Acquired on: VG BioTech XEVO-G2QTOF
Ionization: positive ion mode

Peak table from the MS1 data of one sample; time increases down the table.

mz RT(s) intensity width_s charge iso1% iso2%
498.219 204 9.6e2 2 - - -
175.060 204 5.8e2 3 - - -
760.090 204 5.8e2 2 - - -
391.041 204 1.4e3 3 1 19 -
400.163 204 6.1e2 1 - - -
468.212 204 2.0e3 7 - - -
398.147 204 6.8e2 2 - - -
449.040 204 1.2e3 3 - - -
472.239 204 1.0e3 2 - - -
157.049 204 6.4e2 3 - - -
193.070 204 1.3e3 2 1 12 -
193.050 204 7.5e2 3 - - -
370.115 204 1.1e3 2 - - -
762.110 204 5.6e2 1 - - -
180.038 205 7.6e2 3 - - -
308.196 205 7.0e2 2 - - -
501.240 205 8.7e2 1 - - -
393.057 205 1.4e3 1 - - -
398.143 205 5.5e2 1 - - -
207.065 205 7.6e2 3 1 16 -
449.050 205 7.1e2 1 - - -
603.226 206 6.8e2 2 1 30 -
130.966 206 6.0e2 1 - - -
501.244 206 1.2e3 2 - - -
149.023 206 1.0e3 3 - - -
603.214 207 5.8e2 3 - - -
469.223 207 6.1e2 3 - - -
329.101 207 1.0e3 1 - - -
334.142 207 5.9e2 2 - - -
355.106 207 8.7e2 3 - - -
240.160 207 7.4e2 3 - - -
149.095 208 6.9e2 2 - - -
329.106 208 1.9e3 3 - - -
201.163 208 1.1e3 3 - - -
211.133 208 1.8e3 3 1 15 -
219.175 208 1.3e3 3 - - -
208.142 208 7.1e2 3 - - -
387.199 208 6.3e2 1 - - -
145.050 208 5.5e2 2 - - -
400.217 209 9.3e2 2 - - -
471.233 209 1.0e3 1 - - -
201.167 209 8.2e2 1 - - -
436.104 209 6.1e2 2 - - -
421.149 209 1.1e3 2 - - -
240.160 209 8.7e2 2 - - -
295.103 209 6.4e2 3 - - -
501.244 209 1.1e3 1 - - -
471.227 210 7.5e2 1 - - -
340.110 210 8.6e2 2 1 14 -
468.211 210 1.0e3 2 1 27 -
377.064 210 8.6e2 2 - - -
141.054 210 8.4e2 3 - - -
233.085 210 1.4e3 3 - - -
498.229 211 6.0e2 3 - - -
197.119 211 7.1e2 0 - - -
534.246 211 1.1e3 3 1 22 -
191.084 211 6.5e2 0 - - -
207.139 211 7.8e2 1 - - -
422.107 211 6.9e2 2 - - -
498.223 211 6.7e2 5 - - -
141.056 211 6.1e2 1 - - -
191.086 212 7.0e2 2 - - -
626.302 213 9.9e2 2 - - -
201.163 213 7.1e2 2 - - -
787.203 213 6.3e2 1 - - -
197.117 213 9.4e2 2 1 14 -
219.173 213 6.0e2 2 - - -
338.094 213 6.1e2 3 - - -
164.042 213 9.8e2 3 - - -
519.197 214 5.9e2 1 - - -
181.049 214 7.8e2 3 1 11 -
487.113 214 7.2e2 1 - - -
464.177 215 1.8e3 3 - - -
259.081 215 8.7e2 2 - - -
145.050 215 6.6e2 3 - - -
469.131 215 1.2e3 3 - - -
115.039 215 9.5e2 3 - - -
296.106 215 6.7e2 2 1 31 -
97.028 215 1.1e3 3 - - -
127.039 215 8.8e2 2 - - -
121.028 215 8.4e2 3 - - -
241.072 215 6.3e2 3 - - -
493.214 215 6.2e2 2 - - -
589.200 215 8.4e2 2 - - -
500.063 215 7.5e2 2 - - -
487.105 215 6.6e2 4 - - -
501.074 216 6.5e2 1 - - -
259.083 216 6.8e2 1 - - -
368.020 216 7.6e2 2 - - -
472.249 216 6.8e2 1 - - -
498.228 216 6.0e2 2 - - -
369.026 216 5.5e2 3 - - -
500.069 216 5.5e2 2 - - -
209.117 217 1.9e3 3 - - -
191.107 217 5.6e2 3 - - -
368.024 217 5.7e2 1 - - -
530.251 217 7.0e2 3 - - -
130.966 217 5.6e2 1 - - -
500.242 218 9.1e2 3 - - -
706.266 218 1.1e3 1 - - -
688.266 218 1.0e3 3 - - -
110.020 218 5.9e2 3 - - -
688.259 219 1.0e3 2 - - -
500.250 219 6.9e2 4 - - -
163.111 219 5.5e2 3 - - -
219.174 219 2.0e3 3 - - -
381.228 219 1.1e3 2 - - -
499.256 220 1.4e3 3 - - -
706.272 220 1.2e3 3 - - -
205.090 220 8.1e2 3 - - -
224.164 221 7.4e2 4 - - -
369.117 221 1.8e3 1 - - -
316.163 221 6.0e2 1 - - -
219.151 221 1.0e3 1 - - -
219.177 221 6.9e2 1 - - -
369.118 222 1.9e3 1 - - -
456.136 222 8.6e2 2 - - -
235.183 222 6.7e2 2 - - -
223.100 222 6.1e2 2 - - -
293.101 222 5.7e2 0 - - -
457.137 222 5.7e2 1 - - -
205.087 222 5.9e2 2 - - -
202.126 222 5.5e2 1 - - -
462.234 222 1.2e3 3 1 25 -
470.088 223 1.2e3 3 - - -
435.207 223 1.2e3 3 - - -
457.132 223 6.3e2 1 - - -
163.058 223 5.8e2 1 - - -
537.212 223 6.2e2 3 - - -
519.200 223 9.0e2 3 - - -
456.138 223 5.6e2 1 - - -
250.633 223 5.5e2 1 - - -
544.225 224 5.9e2 1 - - -
635.322 224 8.9e2 1 1 41 -
250.131 224 1.3e3 3 - - -
209.120 224 8.1e2 1 - - -
203.124 225 5.7e2 1 - - -
625.382 225 1.4e3 3 1 35 9
935.271 225 5.5e2 4 - - -
209.117 225 1.8e3 4 - - -
205.087 225 7.6e2 4 - - -
422.151 225 6.8e2 2 - - -
191.108 225 5.9e2 2 - - -
613.333 225 2.0e3 2 1 33 -
195.102 225 1.3e3 3 - - -
806.411 225 1.1e3 1 - - -
223.096 225 1.1e3 3 - - -
449.109 225 1.0e3 1 - - -
414.167 226 7.0e2 2 - - -
843.310 226 5.6e2 1 - - -
620.760 226 6.4e2 1 - - -
242.073 226 5.7e2 1 - - -
815.825 226 5.6e2 1 - - -
827.334 226 1.2e3 4 1 40 30
659.262 226 8.1e2 1 1 42 -
807.402 226 6.1e2 1 - - -
603.269 226 5.5e2 1 2 83 -
230.075 226 5.5e2 1 - - -
117.070 226 1.2e3 3 - - -
621.246 226 1.1e3 4 2 51 -
1236.481 226 7.6e2 1 - - -
1015.428 226 6.0e2 4 - - -
139.039 226 5.7e2 2 - - -
806.398 226 1.4e3 2 - - -
215.128 226 1.5e3 3 - - -
177.090 226 7.3e2 3 - - -
193.050 226 1.4e3 3 - - -
1211.521 226 8.6e2 2 2 84 -
611.259 226 6.3e2 1 - - -
157.050 227 1.2e3 3 - - -
559.189 227 1.1e3 2 - - -
843.294 227 7.7e2 3 1 57 -
341.162 227 6.0e2 2 - - -
245.139 227 1.8e3 4 - - -
922.425 227 1.3e3 2 - - -
808.855 227 1.0e3 2 - - -
169.050 227 9.7e2 3 - - -
109.028 227 7.7e2 3 - - -
691.291 227 7.7e2 2 - - -
791.396 227 5.6e2 2 - - -
391.124 227 1.8e3 2 - - -
1013.925 227 1.4e3 2 2 98 -
491.213 227 8.6e2 3 - - -
1210.028 227 8.3e2 2 2 171 -
1315.596 227 7.8e2 2 1 65 -
1183.555 227 7.0e2 1 1 65 -
325.114 227 1.5e3 3 - - -
217.072 227 1.4e3 5 - - -
1012.925 227 1.2e3 4 - - -
155.107 227 9.0e2 4 - - -
139.075 227 6.2e2 2 - - -
266.095 227 1.8e3 3 - - -
359.171 227 1.5e3 3 - - -
620.748 227 1.4e3 4 1 36 -
558.249 227 8.4e2 2 - - -
1407.613 227 8.0e2 3 1 67 49
1408.130 227 5.9e2 3 - - -
821.330 227 1.0e3 3 - - -
721.245 227 5.7e2 1 - - -
260.085 227 1.7e3 3 - - -
808.351 227 1.3e3 3 - - -
657.335 227 1.2e3 3 - - -
181.048 227 5.7e2 3 - - -
270.097 227 5.5e2 3 - - -
227.128 227 1.0e3 3 - - -
73.029 227 8.4e2 3 - - -
339.108 228 2.0e3 3 - - -
815.834 228 1.3e3 3 - - -
809.348 228 5.6e2 3 - - -
842.288 228 2.0e3 4 - - -
806.392 228 9.3e2 1 - - -
1236.459 228 7.3e2 1 - - -
934.262 228 6.8e2 1 - - -
806.405 228 1.3e3 3 - - -
1210.005 228 5.7e2 2 - - -
435.147 228 1.4e3 3 - - -
603.265 228 7.9e2 3 - - -
808.843 228 6.0e2 2 - - -
165.056 228 7.1e2 4 - - -
438.236 228 6.0e2 1 - - -
621.235 228 9.3e2 1 - - -
197.117 228 8.8e2 4 - - -
843.278 228 7.9e2 1 - - -
791.389 228 5.8e2 1 1 27 -
264.154 228 8.3e2 1 1 25 -
201.164 228 1.4e3 3 - - -
815.825 228 1.0e3 1 - - -
449.114 228 1.0e3 1 - - -
503.089 228 7.8e2 3 - - -
422.149 228 7.7e2 2 - - -
501.090 229 9.4e2 5 - - -
423.152 229 6.4e2 3 2 31 -
414.164 229 9.7e2 2 - - -
934.270 229 7.4e2 2 1 35 -
381.229 229 7.2e2 1 - - -
450.115 229 6.9e2 3 - - -
417.173 229 1.6e3 5 1 24 -
449.104 229 1.1e3 2 - - -
621.258 229 5.6e2 1 - - -
219.174 229 1.4e3 3 1 19 -
245.136 229 1.0e3 1 - - -
260.084 229 5.5e2 1 - - -
815.845 229 6.6e2 0 - - -
438.229 229 5.7e2 1 - - -
689.282 229 1.2e3 1 - - -
223.062 229 7.6e2 1 - - -
135.081 229 6.6e2 1 - - -
177.054 230 1.0e3 2 - - -
963.274 230 9.8e2 3 1 37 -
327.095 230 6.4e2 1 - - -
163.039 230 1.6e3 3 1 16 -
316.165 230 7.7e2 3 - - -
963.283 231 8.3e2 1 - - -
263.154 231 7.5e2 1 - - -
543.222 231 6.8e2 1 - - -
413.223 231 5.9e2 2 - - -
167.106 231 5.5e2 2 - - -
189.090 231 7.9e2 1 - - -
207.102 232 8.8e2 5 - - -
219.147 232 7.4e2 1 - - -
189.092 232 8.5e2 3 - - -
107.085 232 8.1e2 2 - - -
135.117 232 2.0e3 2 - - -
500.277 232 1.8e3 2 1 30 -
153.128 232 1.0e3 3 - - -
371.146 232 9.5e2 2 1 18 -
327.089 232 1.8e3 4 - - -
501.278 232 7.7e2 2 - - -
625.394 232 5.7e2 1 - - -
606.275 232 1.4e3 2 - - -
648.218 233 6.2e2 1 - - -
309.080 233 1.5e3 4 - - -
219.173 233 5.9e2 1 - - -
463.328 233 5.5e2 2 - - -
624.286 233 1.5e3 3 1 46 -
625.381 233 9.8e2 3 1 35 -
467.230 233 1.3e3 1 - - -
422.201 233 1.0e3 3 - - -
583.218 233 9.2e2 1 - - -
1221.313 234 8.2e2 2 - - -
413.229 234 7.4e2 1 - - -
309.117 234 7.0e2 1 - - -
625.388 234 5.9e2 1 1 21 -
241.071 234 6.3e2 1 - - -
302.040 234 7.0e2 3 - - -
413.220 234 9.2e2 2 - - -
259.081 234 8.3e2 3 - - -
182.081 234 8.1e2 2 - - -
127.038 234 5.7e2 3 - - -
305.056 235 1.7e3 3 - - -
438.237 235 6.1e2 2 1 28 -
467.108 235 2.0e3 3 - - -
583.222 235 9.6e2 3 - - -
450.111 235 1.3e3 3 - - -
434.150 235 8.6e2 3 - - -
467.237 235 7.6e2 1 - - -
129.054 235 5.6e2 3 - - -
85.029 235 7.1e2 3 - - -
215.128 235 6.0e2 3 - - -
498.265 235 6.4e2 1 - - -
163.060 235 6.3e2 3 - - -
219.173 236 6.4e2 1 - - -
441.253 236 8.7e2 3 - - -
700.269 236 8.2e2 2 1 35 -
608.289 236 1.2e3 3 - - -
422.197 236 6.0e2 3 1 41 -
614.167 236 1.3e3 1 - - -
315.142 236 1.8e3 5 - - -
626.309 236 7.1e2 2 - - -
774.254 236 6.8e2 3 - - -
450.115 237 5.6e2 1 - - -
477.197 237 6.0e2 2 - - -
500.276 237 9.9e2 4 1 34 -
467.228 237 5.9e2 1 1 42 -
476.191 237 1.6e3 3 - - -
613.179 238 7.7e2 2 - - -
476.198 239 8.8e2 1 - - -
606.277 239 6.1e2 4 - - -
209.117 240 6.2e2 2 - - -
201.161 240 8.8e2 1 - - -
498.262 240 7.7e2 2 - - -
163.038 240 6.4e2 5 - - -
506.213 240 6.3e2 1 - - -
201.163 240 1.3e3 3 - - -
169.086 240 1.0e3 3 - - -
182.080 240 5.7e2 3 - - -
252.087 240 2.0e3 3 - - -
345.150 240 1.4e3 1 - - -
569.241 240 6.3e2 1 1 45 -
135.080 242 5.5e2 5 - - -
158.961 243 1.3e3 8 - - -
358.204 243 7.3e2 3 - - -
839.332 243 6.0e2 4 - - -
752.332 243 1.1e3 3 - - -
468.236 243 5.6e2 1 - - -
182.191 244 8.7e2 2 - - -
203.178 244 5.8e2 2 - - -
971.466 244 5.7e2 1 - - -
351.108 244 5.5e2 2 - - -
754.456 244 9.0e2 1 - - -
412.334 244 9.8e2 1 - - -
950.530 244 9.6e2 1 - - -
430.340 244 7.4e2 3 - - -
127.039 244 6.7e2 3 - - -
394.319 245 1.0e3 1 - - -
182.189 245 8.5e2 2 - - -
537.359 245 7.8e2 2 - - -
375.305 245 1.8e3 3 1 31 -
611.175 245 6.9e2 1 - - -
283.240 245 5.6e2 1 - - -
574.378 245 1.4e3 1 - - -
491.299 245 5.5e2 2 - - -
123.117 245 1.1e3 3 - - -
304.054 245 9.3e2 3 - - -
175.148 245 6.7e2 3 - - -
755.325 245 5.5e2 1 - - -
412.329 245 1.2e3 3 - - -
916.513 245 9.9e2 1 - - -
934.521 245 9.9e2 3 - - -
375.186 245 9.6e2 1 - - -
597.177 245 9.3e2 2 - - -
293.226 245 7.6e2 1 1 27 -
575.391 245 1.1e3 3 - - -
209.118 245 6.7e2 3 - - -
735.434 245 5.8e2 2 - - -
203.182 245 5.6e2 0 - - -
771.453 245 7.6e2 2 1 52 -
756.348 245 5.8e2 1 - - -
287.201 245 2.0e3 3 - - -
271.207 245 1.3e3 2 1 18 -
325.113 246 1.2e3 3 1 19 -
226.181 246 8.4e2 2 - - -
574.384 246 1.4e3 2 - - -
755.345 246 1.2e3 3 - - -
916.496 246 1.2e3 2 1 32 -
312.240 246 9.4e2 3 - - -
597.167 246 7.2e2 1 - - -
754.331 246 6.4e2 1 - - -
273.134 246 6.2e2 1 - - -
330.252 246 9.9e2 2 - - -
253.194 246 9.9e2 3 1 28 -
755.336 246 8.8e2 1 - - -
463.330 246 7.1e2 1 - - -
824.368 246 6.1e2 0 - - -
347.255 246 8.9e2 1 - - -
330.249 246 5.9e2 1 - - -
429.338 247 1.4e3 1 - - -
753.330 247 1.2e3 2 - - -
375.182 247 9.1e2 1 - - -
611.162 247 7.2e2 1 - - -
592.293 247 6.8e2 2 - - -
203.178 248 6.8e2 1 - - -
203.182 248 8.1e2 1 - - -
590.282 248 7.3e2 3 1 47 -
753.334 248 5.8e2 1 - - -
163.038 248 6.0e2 3 - - -
201.164 248 1.5e3 4 - - -
237.184 248 7.8e2 2 - - -
203.179 249 1.2e3 2 - - -
314.139 249 1.3e3 2 - - -
